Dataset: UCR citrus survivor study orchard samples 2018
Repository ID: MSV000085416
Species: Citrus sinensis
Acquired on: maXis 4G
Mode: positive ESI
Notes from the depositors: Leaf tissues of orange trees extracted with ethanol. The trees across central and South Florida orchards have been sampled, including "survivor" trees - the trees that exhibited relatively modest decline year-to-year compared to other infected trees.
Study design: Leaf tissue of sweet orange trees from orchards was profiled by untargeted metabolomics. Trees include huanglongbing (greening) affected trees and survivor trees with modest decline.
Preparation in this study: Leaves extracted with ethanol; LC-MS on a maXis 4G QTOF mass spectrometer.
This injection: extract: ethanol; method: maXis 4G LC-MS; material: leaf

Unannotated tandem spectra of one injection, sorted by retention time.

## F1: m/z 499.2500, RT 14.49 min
# mz;I(rel)
90.9755;31
123.0411;38
139.0328;32
177.0895;27
226.9530;50
239.1239;24
253.0996;23
267.1157;22
269.1343;26
327.1420;24
363.1725;22
496.3305;23
497.2592;100
499.2502;65

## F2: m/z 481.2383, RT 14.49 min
# mz;I(rel)
121.0595;20
123.0398;16
137.0547;23
182.0931;16
205.1188;18
216.9178;20
226.9490;16
237.1035;17
239.1295;18
251.0686;100
269.0825;24
295.1559;15
479.2205;40
479.2582;28

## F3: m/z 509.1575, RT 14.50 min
# mz;I(rel)
114.0602;7
137.0558;7
251.0704;50
252.0763;13
253.0921;8
256.2690;12
277.1387;11
281.0771;100
282.0828;21
299.0897;11
305.2069;8
322.1163;9
507.1670;12
507.2920;9

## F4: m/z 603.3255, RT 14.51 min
# mz;I(rel)
125.0564;16
188.9263;6
209.0820;8
226.9454;8
243.1735;16
281.0869;13
338.0947;6
345.2388;49
347.2473;6
349.1408;100
350.1429;19
600.5032;6
601.4836;6
601.5364;9

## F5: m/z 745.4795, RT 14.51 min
# mz;I(rel)
195.1014;25
223.0982;13
226.9487;28
301.2125;12
324.8057;11
325.2061;24
467.2447;16
471.9732;12
489.2337;18
710.4021;12
743.4309;17
743.4651;20
743.6786;15
745.4769;100

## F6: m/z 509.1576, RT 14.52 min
# mz;I(rel)
111.0097;7
163.0744;6
226.9538;6
251.0670;62
252.0728;13
281.0792;100
282.0823;24
299.0863;8
315.1442;6
338.2088;6
371.1823;8
507.1761;18
507.2444;12
507.3173;9

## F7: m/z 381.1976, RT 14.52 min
# mz;I(rel)
90.9747;17
125.1033;14
137.0563;13
223.0969;14
229.0481;22
257.0809;14
271.0966;14
313.1460;100
314.1518;46
315.1492;15
321.1626;13
379.1752;32
379.2130;17
381.1951;29

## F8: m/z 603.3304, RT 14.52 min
# mz;I(rel)
125.0580;13
135.1181;8
181.0824;6
243.1729;9
244.1749;12
281.0717;6
345.2368;23
346.2477;17
348.1810;7
349.1429;100
350.1442;13
462.8981;7
470.7840;6
601.2654;6

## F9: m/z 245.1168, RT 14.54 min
# mz;I(rel)
107.9666;12
124.0862;88
131.0488;7
135.9913;5
159.0431;5
161.9662;11
184.2093;6
184.8965;6
189.0551;40
213.0921;10
215.0653;6
228.2288;5
243.1047;5
245.1179;100

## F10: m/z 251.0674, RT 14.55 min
# mz;I(rel)
90.9761;16
127.0898;8
146.0953;8
164.1156;12
165.9779;6
166.1113;6
190.1248;8
196.0721;8
196.1053;7
236.9054;9
237.9933;8
251.0696;100

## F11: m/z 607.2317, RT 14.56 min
# mz;I(rel)
116.0805;4
125.0609;5
183.0966;5
200.9500;17
226.9554;6
281.0765;9
282.0781;9
336.9228;14
346.2444;16
349.1404;100
350.1451;17
351.1382;6
404.9129;5
605.4600;8

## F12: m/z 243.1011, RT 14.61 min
# mz;I(rel)
131.0495;56
159.0433;27
175.0406;17
177.0528;26
185.0609;24
189.0186;16
189.0537;87
190.0574;16
200.0458;36
201.0536;31
211.0686;18
219.0425;15
220.8706;14
243.1040;100

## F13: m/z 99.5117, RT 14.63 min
# mz;I(rel)
83.9981;7
88.0030;88
89.0016;16
96.1166;3
97.0102;100
98.0044;28

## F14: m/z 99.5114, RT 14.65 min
# mz;I(rel)
78.9974;20
79.9965;13
83.9961;7
86.9403;3
87.0028;6
88.0034;70
89.0022;18
97.0086;100
98.0065;42

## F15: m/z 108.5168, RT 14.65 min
# mz;I(rel)
77.9989;16
78.9975;3
82.0106;4
82.9281;3
82.9948;7
85.0079;4
87.0032;100
88.0030;25
96.0099;41
97.0092;11
98.0130;23
99.0121;4
100.0092;5
106.0151;5

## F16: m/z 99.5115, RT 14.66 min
# mz;I(rel)
76.9319;3
77.9968;6
78.9826;3
79.0007;10
79.9931;3
83.9952;4
87.0032;14
88.0029;85
89.0015;25
92.9995;4
93.9987;3
97.0088;100
98.0062;60

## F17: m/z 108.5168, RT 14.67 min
# mz;I(rel)
77.9971;26
82.9971;4
86.0054;7
87.0034;100
88.0053;2
95.0113;8
96.0088;37
97.0087;6
97.9535;2
98.0118;8
99.0111;3
105.0144;3

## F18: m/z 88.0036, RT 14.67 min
# mz;I(rel)
74.9963;35
77.9985;100
81.9372;11
82.9936;16
86.0076;64
88.0040;12

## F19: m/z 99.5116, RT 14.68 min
# mz;I(rel)
77.9988;11
78.9982;36
83.9951;17
87.0020;29
88.0039;51
88.0225;17
89.0023;16
90.0172;11
90.9481;6
91.0100;8
97.0092;100
97.1064;10
98.0044;43

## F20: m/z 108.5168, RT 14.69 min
# mz;I(rel)
76.9997;7
77.9980;25
78.9966;2
81.9354;3
82.9959;12
86.0059;7
87.0033;100
95.0114;4
96.0083;49
97.0078;7
98.0128;6
99.0089;3
99.9465;5
105.0125;7

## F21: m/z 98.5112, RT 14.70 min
# mz;I(rel)
77.9986;62
78.9972;8
82.9939;10
86.9375;7
87.0056;100
88.0028;28
88.9938;7
90.0093;6
96.0080;69
97.0083;58

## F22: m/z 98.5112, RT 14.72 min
# mz;I(rel)
77.9977;21
78.9995;2
79.0203;2
82.9959;10
86.0049;5
87.0030;100
88.0047;11
89.0027;6
96.0087;61
97.0082;10

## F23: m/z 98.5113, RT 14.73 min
# mz;I(rel)
77.9976;26
79.0191;7
82.9973;2
87.0034;100
88.0021;6
88.0238;7
90.9468;6
96.0081;63
97.0070;14

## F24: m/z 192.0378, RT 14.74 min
# mz;I(rel)
84.9588;43
105.0713;31
107.0859;27
128.9511;61
131.0489;26
133.9716;32
151.0076;35
170.9731;47
180.0311;31
181.0281;35
185.0598;39
186.0511;100
190.0579;35
192.0386;66

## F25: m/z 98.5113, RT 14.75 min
# mz;I(rel)
77.9973;21
82.9960;8
86.9707;2
87.0039;100
88.0058;8
88.0223;3
96.0084;56
97.0094;8

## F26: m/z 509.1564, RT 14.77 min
# mz;I(rel)
243.0685;3
251.0669;50
252.0699;6
259.0922;3
265.0796;2
269.0757;12
281.0775;100
282.0820;18
285.0445;2
299.0883;18
300.0941;4
386.1082;3
401.1110;7
402.1163;2

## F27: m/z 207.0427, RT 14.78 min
# mz;I(rel)
84.9593;100
85.8964;6
125.9855;49
128.9506;7
141.9806;8
143.9960;25
150.1347;6
154.9888;6
162.0099;9
185.0286;7
194.0516;6
200.0453;6
202.0897;6
207.0416;16

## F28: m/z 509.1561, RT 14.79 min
# mz;I(rel)
213.0529;3
243.0645;3
251.0667;48
252.0718;9
265.0821;2
269.0779;9
270.0782;2
272.0702;2
281.0781;100
282.0775;14
290.0777;3
299.0880;18
401.1151;7
402.1152;2

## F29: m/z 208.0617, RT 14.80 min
# mz;I(rel)
84.9583;100
102.9691;28
113.9624;16
125.9843;72
128.0647;23
143.9967;32
158.0295;49
162.0035;17
167.0379;33
176.0415;83
185.0443;90
187.0691;16
194.0520;17
208.0620;19

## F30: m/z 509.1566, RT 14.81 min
# mz;I(rel)
243.0641;2
251.0676;47
252.0721;7
259.0971;2
269.0802;7
281.0786;100
282.0809;19
283.0821;2
290.0791;2
299.0889;16
300.0925;3
386.1088;3
401.1157;8
